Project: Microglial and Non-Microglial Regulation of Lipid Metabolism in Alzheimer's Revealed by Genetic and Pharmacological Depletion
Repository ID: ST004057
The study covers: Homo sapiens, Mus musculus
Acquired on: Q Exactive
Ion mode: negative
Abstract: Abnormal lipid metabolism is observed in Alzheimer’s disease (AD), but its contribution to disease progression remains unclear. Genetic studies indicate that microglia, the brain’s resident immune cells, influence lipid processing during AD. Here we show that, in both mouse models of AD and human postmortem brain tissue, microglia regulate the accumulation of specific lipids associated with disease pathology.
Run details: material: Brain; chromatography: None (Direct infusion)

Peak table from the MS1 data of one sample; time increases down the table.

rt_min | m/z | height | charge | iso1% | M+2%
1.05 | 874.649 | 3.1e4 | - | - | -
1.06 | 741.500 | 4.8e4 | - | - | -
1.08 | 725.528 | 4.4e4 | - | - | -
1.09 | 866.499 | 5.1e4 | - | - | -
1.09 | 590.497 | 4.8e4 | - | - | -
1.10 | 794.494 | 5.1e4 | - | - | -
1.10 | 843.590 | 5.0e4 | - | - | -
1.10 | 860.470 | 4.8e4 | - | - | -
1.10 | 740.516 | 4.3e4 | - | - | -
1.10 | 796.462 | 4.2e4 | - | - | -
1.10 | 953.835 | 4.0e4 | - | - | -
1.10 | 826.936 | 3.8e4 | - | - | -
1.10 | 776.939 | 3.6e4 | - | - | -
1.11 | 826.348 | 5.1e4 | - | - | -
1.11 | 842.929 | 5.0e4 | - | - | -
1.11 | 641.524 | 4.2e4 | - | - | -
1.12 | 919.596 | 4.1e4 | - | - | -
1.13 | 685.550 | 4.7e4 | - | - | -
1.13 | 879.521 | 4.0e4 | - | - | -
1.14 | 760.413 | 5.2e4 | - | - | -
1.14 | 831.485 | 5.0e4 | - | - | -
1.15 | 814.513 | 5.3e4 | - | - | -
1.15 | 819.571 | 4.6e4 | - | - | -
1.16 | 906.593 | 4.9e4 | - | - | -
1.16 | 588.953 | 4.9e4 | - | - | -
1.16 | 849.593 | 4.7e4 | - | - | -
1.16 | 761.486 | 3.9e4 | - | - | -
1.17 | 655.504 | 4.9e4 | - | - | -
1.17 | 542.371 | 4.4e4 | - | - | -
1.18 | 794.504 | 4.8e4 | - | - | -
1.18 | 815.722 | 3.7e4 | - | - | -
1.18 | 936.916 | 3.6e4 | - | - | -
1.19 | 770.566 | 4.5e4 | - | - | -
1.20 | 591.399 | 3.4e4 | - | - | -
1.21 | 874.649 | 3.7e4 | - | - | -
1.21 | 791.596 | 3.3e4 | - | - | -
1.23 | 783.568 | 4.4e4 | - | - | -
1.23 | 680.571 | 3.9e4 | - | - | -
1.23 | 911.463 | 3.7e4 | - | - | -
1.24 | 913.459 | 4.9e4 | - | - | -
1.24 | 941.800 | 3.4e4 | - | - | -
1.25 | 656.572 | 5.0e4 | - | - | -
1.25 | 824.351 | 4.8e4 | - | - | -
1.25 | 847.502 | 4.4e4 | - | - | -
1.25 | 885.447 | 4.3e4 | - | - | -
1.25 | 826.936 | 4.2e4 | - | - | -
1.26 | 604.476 | 4.7e4 | - | - | -
1.26 | 873.519 | 4.4e4 | - | - | -
1.27 | 758.566 | 4.2e4 | - | - | -
1.28 | 818.579 | 5.2e4 | - | - | -
1.28 | 917.510 | 4.3e4 | - | - | -
1.29 | 782.405 | 4.1e4 | - | - | -
1.30 | 846.477 | 4.2e4 | - | - | -
1.31 | 945.501 | 3.8e4 | - | - | -
1.32 | 900.482 | 4.3e4 | - | - | -
1.32 | 896.486 | 4.3e4 | - | - | -
1.33 | 866.500 | 4.9e4 | - | - | -
1.33 | 905.516 | 4.4e4 | - | - | -
1.33 | 903.520 | 5.2e4 | - | - | -
1.33 | 820.639 | 5.1e4 | - | - | -
1.33 | 921.925 | 4.4e4 | - | - | -
1.33 | 906.592 | 4.0e4 | - | - | -
1.35 | 659.944 | 5.2e4 | - | - | -
1.35 | 856.533 | 4.6e4 | - | - | -
1.35 | 542.372 | 4.4e4 | - | - | -
1.37 | 879.522 | 5.3e4 | - | - | -
1.37 | 831.485 | 5.2e4 | - | - | -
1.37 | 834.575 | 5.0e4 | - | - | -
1.37 | 913.460 | 4.7e4 | - | - | -
1.37 | 822.630 | 3.9e4 | - | - | -
1.38 | 877.669 | 4.4e4 | - | - | -
1.38 | 826.348 | 4.3e4 | - | - | -
1.38 | 738.537 | 4.3e4 | - | - | -
1.39 | 819.571 | 5.0e4 | - | - | -
1.39 | 604.476 | 4.4e4 | - | - | -
1.40 | 887.844 | 4.6e4 | - | - | -
1.40 | 858.550 | 4.4e4 | - | - | -
1.41 | 506.322 | 5.1e4 | - | - | -
1.41 | 658.434 | 5.0e4 | - | - | -
1.42 | 818.579 | 4.6e4 | - | - | -
1.42 | 808.678 | 4.2e4 | - | - | -
1.44 | 704.941 | 5.1e4 | - | - | -
1.44 | 675.938 | 4.8e4 | - | - | -
1.46 | 591.399 | 5.0e4 | - | - | -
1.46 | 843.590 | 4.5e4 | - | - | -
1.46 | 626.525 | 4.5e4 | - | - | -
1.46 | 791.597 | 4.1e4 | - | - | -
1.46 | 641.524 | 4.9e4 | - | - | -
1.46 | 919.596 | 3.9e4 | - | - | -
1.46 | 879.522 | 3.6e4 | - | - | -
1.47 | 834.576 | 4.8e4 | - | - | -
1.49 | 537.265 | 4.9e4 | - | - | -
1.49 | 783.567 | 4.4e4 | - | - | -
1.49 | 702.467 | 4.4e4 | - | - | -
1.49 | 761.487 | 3.8e4 | - | - | -
1.51 | 856.516 | 4.9e4 | - | - | -
1.51 | 838.536 | 4.7e4 | - | - | -
1.51 | 831.485 | 4.4e4 | - | - | -
1.52 | 791.596 | 5.2e4 | - | - | -
1.52 | 802.494 | 4.8e4 | - | - | -
